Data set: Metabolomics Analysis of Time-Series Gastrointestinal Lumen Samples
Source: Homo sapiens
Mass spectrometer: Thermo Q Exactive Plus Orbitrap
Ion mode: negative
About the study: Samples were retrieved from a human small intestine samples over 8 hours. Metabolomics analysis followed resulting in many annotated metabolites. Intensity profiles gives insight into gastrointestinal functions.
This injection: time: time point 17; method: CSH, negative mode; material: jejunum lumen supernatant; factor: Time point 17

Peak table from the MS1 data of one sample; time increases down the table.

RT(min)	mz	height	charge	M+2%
2.34	315.2527	7.3e5	-	-
2.34	609.4381	4.1e5	-	-
2.34	127.8679	3.8e5	-	-
2.34	465.3053	3.7e5	-	-
2.35	304.2096	8.4e5	-	-
2.36	258.2404	8.5e5	-	-
2.36	393.2661	5.8e5	-	-
2.37	413.2205	7.2e5	-	-
2.37	293.1745	6.2e5	-	-
2.37	319.2445	5.6e5	-	-
2.37	317.2487	5.0e5	-	-
2.38	283.2630	6.3e5	-	-
2.38	463.3263	3.5e5	-	-
2.40	389.2895	5.2e5	-	-
2.40	137.0258	3.8e5	-	-
2.40	234.9744	3.0e5	-	-
2.40	178.9435	1.5e5	-	-
2.41	244.0634	2.5e5	-	-
2.41	142.9773	2.5e5	-	-
2.41	365.2451	1.5e5	-	-
2.41	124.9667	1.3e5	-	-
2.41	226.0894	1.3e5	-	-
2.42	286.9107	6.8e5	-	-
2.42	210.9304	5.1e5	-	-
2.42	292.8903	2.9e5	-	-
2.42	209.9331	1.6e5	-	-
2.42	393.2829	1.2e5	-	-
2.42	144.9730	1.2e5	-	-
2.42	123.9004	1.1e5	-	-
2.42	213.0180	1.0e5	-	-
2.42	212.0991	1.6e5	-	-
2.42	414.8860	1.5e5	-	-
2.42	163.1113	1.5e5	-	-
2.43	233.9228	2.0e5	-	-
2.44	234.9196	3.0e5	-	-
2.44	469.2640	1.9e5	-	-
2.44	292.9447	1.7e5	-	-
2.44	374.8931	1.5e5	-	-
2.44	445.2198	1.4e5	-	-
2.44	287.9103	1.0e5	-	-
